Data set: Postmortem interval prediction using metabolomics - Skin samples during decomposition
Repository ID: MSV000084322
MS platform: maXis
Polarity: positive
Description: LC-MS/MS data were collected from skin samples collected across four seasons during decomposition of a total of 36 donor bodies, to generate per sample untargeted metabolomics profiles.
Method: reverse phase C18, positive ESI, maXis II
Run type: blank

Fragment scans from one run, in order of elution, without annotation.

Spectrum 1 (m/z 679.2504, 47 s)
mz,intensity
105.021,21
237.153,22
337.104,538
338.075,34
338.111,93
365.057,33
365.138,999
366.144,263
367.123,32
659.476,23

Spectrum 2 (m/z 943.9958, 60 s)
mz,intensity
348.951,55
407.198,80
454.937,55
487.907,52
664.998,78
675.999,72
724.719,55
881.244,53
888.605,60
943.987,999

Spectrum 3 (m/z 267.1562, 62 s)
mz,intensity
95.085,66
99.036,90
127.107,93
179.009,75
183.007,73
245.029,236
249.184,103
267.160,999

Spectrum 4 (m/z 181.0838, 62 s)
mz,intensity
108.958,154
121.019,143
159.977,137
163.067,76
163.103,94
164.000,90
181.082,999

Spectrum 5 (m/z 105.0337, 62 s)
mz,intensity
95.056,126
105.034,999

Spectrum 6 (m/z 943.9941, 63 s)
mz,intensity
233.079,40
337.124,43
357.244,52
472.985,45
483.354,37
522.801,58
565.214,45
657.419,47
680.797,54
943.996,999

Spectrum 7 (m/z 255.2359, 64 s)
mz,intensity
97.099,348
117.096,480
122.101,192
135.123,228
163.019,238
163.077,999
195.086,295
239.050,203
239.127,192
240.127,199

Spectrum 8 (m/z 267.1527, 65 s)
mz,intensity
121.065,349
141.124,268
225.140,184
227.055,154
227.225,202
245.046,220
249.154,231
249.190,176
265.145,154
267.150,999

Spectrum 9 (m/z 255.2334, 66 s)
mz,intensity
157.085,199
163.054,238
163.073,999
164.062,193
164.081,245
219.199,226
237.233,266
238.234,250
239.133,190
251.140,196

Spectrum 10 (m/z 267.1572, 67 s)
mz,intensity
139.109,179
209.115,195
227.047,205
228.205,163
243.044,160
245.046,286
247.094,192
249.142,225
264.068,195
267.160,999

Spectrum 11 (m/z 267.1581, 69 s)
mz,intensity
105.038,197
149.133,164
205.205,140
209.114,133
223.106,143
245.045,195
245.068,157
246.047,274
263.046,209
267.161,999

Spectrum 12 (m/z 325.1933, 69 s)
mz,intensity
143.086,860
187.024,722
199.200,999
213.178,799
262.217,661
265.250,676
283.024,707
283.230,615
285.069,875
285.281,799

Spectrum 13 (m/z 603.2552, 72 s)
mz,intensity
178.988,78
225.157,86
233.073,92
261.107,181
337.089,119
337.111,69
365.068,106
365.138,999
366.141,309
473.126,80

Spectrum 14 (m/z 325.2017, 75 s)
mz,intensity
115.066,999
173.107,500
179.103,659
195.100,531
214.995,553
227.014,595
261.173,712
275.153,882
285.282,563
317.273,702

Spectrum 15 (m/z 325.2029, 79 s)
mz,intensity
97.064,734
97.099,905
141.156,968
229.075,734
233.026,968
275.149,999
283.258,765
297.113,718
307.137,765
317.060,843

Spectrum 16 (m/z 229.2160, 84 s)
mz,intensity
105.033,569
149.062,999
150.040,132
150.056,119
205.054,116
211.051,292
211.091,530
211.128,145
212.086,167
229.213,463

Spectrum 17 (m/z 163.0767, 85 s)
mz,intensity
82.352,54
86.791,138
105.035,375
159.724,54
163.073,999

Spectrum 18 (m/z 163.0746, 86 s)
mz,intensity
93.148,115
105.020,423
105.035,999
121.438,70

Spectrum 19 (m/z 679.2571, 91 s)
mz,intensity
245.059,25
337.055,57
337.105,498
338.068,29
338.112,176
364.973,26
365.036,25
365.133,999
366.136,213
367.134,31

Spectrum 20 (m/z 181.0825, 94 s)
mz,intensity
105.032,193
109.098,68
139.059,87
151.082,116
159.973,391
165.094,77
173.047,134
181.080,999

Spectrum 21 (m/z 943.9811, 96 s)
mz,intensity
447.173,61
532.140,59
657.294,27
769.965,77
775.896,58
786.917,47
867.962,27
941.160,27
943.994,999

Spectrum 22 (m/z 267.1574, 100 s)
mz,intensity
105.034,833
181.087,861
184.004,680
218.060,680
227.136,847
227.211,680
259.116,999
265.049,722
265.233,583
265.250,666

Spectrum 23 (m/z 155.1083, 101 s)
mz,intensity
81.069,164
93.066,129
95.080,133
97.068,125
109.068,140
109.100,999
110.109,206
113.962,115
119.083,125
155.106,142

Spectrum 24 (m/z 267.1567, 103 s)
mz,intensity
141.128,117
161.139,105
167.138,129
179.129,149
209.195,137
215.182,102
244.988,137
245.046,179
246.043,103
267.160,999

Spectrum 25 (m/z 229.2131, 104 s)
mz,intensity
91.011,67
105.029,450
149.062,999
156.111,169
173.120,338
201.983,260
210.166,116
210.191,127
211.099,573

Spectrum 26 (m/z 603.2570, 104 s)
mz,intensity
223.891,95
261.109,242
262.101,69
337.103,221
338.097,83
338.118,64
349.994,64
365.134,999
366.143,315
554.160,72

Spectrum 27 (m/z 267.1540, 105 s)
mz,intensity
85.090,228
85.104,173
98.989,156
173.085,167
195.098,136
207.159,139
244.023,156
245.036,359
256.947,195
267.153,999

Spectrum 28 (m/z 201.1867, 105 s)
mz,intensity
97.946,137
105.034,98
113.101,145
117.100,140
133.108,100
177.059,48
183.127,122
184.134,85
201.184,999

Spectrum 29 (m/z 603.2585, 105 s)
mz,intensity
261.118,441
289.102,112
331.186,102
337.104,130
357.221,118
365.135,999
366.140,454
367.142,212
499.173,94
562.294,122

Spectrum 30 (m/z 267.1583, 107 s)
mz,intensity
93.075,163
111.114,142
137.129,216
149.063,168
151.988,174
167.040,134
215.026,187
230.071,142
248.101,152
267.160,999

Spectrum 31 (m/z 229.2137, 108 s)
mz,intensity
103.054,201
103.072,217
105.035,315
106.035,191
107.037,136
125.082,156
149.021,146
149.061,999
204.062,156
211.100,389

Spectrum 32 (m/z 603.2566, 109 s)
mz,intensity
160.997,99
261.094,254
339.167,95
365.133,999
366.093,126
366.136,449
393.298,124
401.017,106
445.258,114
513.186,104

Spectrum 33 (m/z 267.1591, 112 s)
mz,intensity
105.022,142
141.949,148
181.035,118
183.094,140
188.145,214
190.134,129
243.077,142
245.041,255
247.090,156
267.162,999

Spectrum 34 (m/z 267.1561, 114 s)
mz,intensity
137.128,188
160.989,191
207.094,176
211.087,130
233.192,173
245.038,204
248.093,130
249.156,176
261.099,133
267.157,999

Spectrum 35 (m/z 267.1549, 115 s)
mz,intensity
95.081,135
155.059,151
209.109,138
215.187,104
239.252,138
243.033,172
245.042,245
251.213,117
263.047,109
267.156,999

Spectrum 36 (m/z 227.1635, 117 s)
mz,intensity
97.068,222
105.027,256
111.081,205
113.115,184
139.115,252
149.060,999
165.060,239
209.159,300
211.066,338
211.100,504

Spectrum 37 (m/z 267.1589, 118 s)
mz,intensity
95.085,220
115.080,183
160.993,159
185.094,171
189.165,212
195.053,159
245.031,203
245.053,287
263.052,215
267.155,999

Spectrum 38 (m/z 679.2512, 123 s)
mz,intensity
247.056,24
337.011,28
337.103,513
338.103,159
339.112,35
363.225,24
365.045,29
365.135,999
366.137,215
367.149,29

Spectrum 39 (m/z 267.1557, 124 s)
mz,intensity
109.067,721
137.135,484
205.197,711
208.059,443
211.058,474
226.040,536
245.050,803
247.088,999
263.053,731
265.257,556

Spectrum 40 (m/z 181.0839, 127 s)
mz,intensity
105.037,87
106.039,139
111.112,144
121.059,113
135.122,157
157.979,135
159.966,141
163.067,85
173.041,85
181.083,999

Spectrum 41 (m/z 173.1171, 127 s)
mz,intensity
88.008,118
93.069,183
109.109,204
109.146,61
127.099,218
150.013,183
155.109,236
156.070,240
156.104,150
173.114,999

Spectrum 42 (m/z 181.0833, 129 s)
mz,intensity
84.962,111
139.955,125
159.985,96
165.092,215
177.981,130
181.082,999

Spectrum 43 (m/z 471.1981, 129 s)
mz,intensity
203.041,61
217.093,58
233.001,65
233.082,605
234.079,123
255.030,56
261.107,999
262.114,201
313.068,57
337.109,60

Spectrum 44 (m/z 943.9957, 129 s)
mz,intensity
337.130,78
410.953,129
559.326,156
581.286,74
677.985,82
699.044,88
704.178,78
731.022,82
937.129,76
943.989,999

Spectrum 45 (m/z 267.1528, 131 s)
mz,intensity
153.057,429
179.028,275
197.053,335
214.985,308
221.151,349
245.042,510
247.084,999
247.909,315
251.237,416
263.039,335

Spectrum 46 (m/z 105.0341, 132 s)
mz,intensity
105.033,999
105.058,167
105.073,398

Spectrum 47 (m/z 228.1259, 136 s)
mz,intensity
95.090,169
105.035,369
127.112,288
149.044,215
149.064,999
150.038,166
150.069,239
191.183,114
209.156,234
211.099,400

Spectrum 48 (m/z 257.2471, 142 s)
mz,intensity
85.102,364
89.065,452
117.085,293
125.099,309
163.046,331
163.075,999
164.089,425
171.143,281
179.179,293
253.111,419

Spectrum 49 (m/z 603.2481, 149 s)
mz,intensity
227.163,89
260.993,68
261.111,307
337.099,360
364.950,64
365.133,999
366.151,166
409.053,78
432.947,64
569.189,62

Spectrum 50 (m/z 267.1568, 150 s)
mz,intensity
105.027,765
169.091,597
201.089,623
219.087,597
227.239,402
245.060,571
247.094,973
249.155,999
251.122,506
263.047,337

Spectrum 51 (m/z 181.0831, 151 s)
mz,intensity
95.969,230
97.995,85
123.046,121
128.945,185
155.048,136
155.066,124
158.970,154
159.957,139
181.084,999

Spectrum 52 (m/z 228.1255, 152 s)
mz,intensity
105.033,157
106.036,69
127.006,73
149.059,999
191.174,115
209.008,67
209.159,97
211.070,103
211.096,339
219.098,107

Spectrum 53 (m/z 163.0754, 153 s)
mz,intensity
105.034,437
106.034,83
107.069,100
163.078,999

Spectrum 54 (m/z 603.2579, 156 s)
mz,intensity
233.081,47
261.106,166
289.107,45
289.160,50
337.065,76
337.105,111
365.090,128
365.138,999
366.142,253
409.053,57

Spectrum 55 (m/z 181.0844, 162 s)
mz,intensity
95.085,146
97.105,91
137.950,130
157.985,166
159.976,166
165.091,44
181.083,999

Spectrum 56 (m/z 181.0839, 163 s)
mz,intensity
144.996,265
162.879,114
181.084,999

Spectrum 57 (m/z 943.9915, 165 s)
mz,intensity
261.104,94
337.105,99
368.980,81
486.028,82
505.041,70
526.021,105
633.285,69
658.995,69
729.996,73
943.992,999

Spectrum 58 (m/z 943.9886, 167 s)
mz,intensity
236.099,85
261.113,90
422.146,87
445.101,74
604.645,74
635.256,97
663.370,79
687.077,115
703.083,72
943.989,999

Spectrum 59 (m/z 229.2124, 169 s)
mz,intensity
106.039,115
129.885,119
144.111,110
149.059,999
155.113,135
184.965,132
187.094,110
209.162,117
211.090,395
213.151,94

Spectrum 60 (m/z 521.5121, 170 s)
mz,intensity
175.987,199
211.073,199
229.070,299
233.080,214
311.195,283
337.098,999
338.203,253
365.048,207
424.474,264
453.914,306
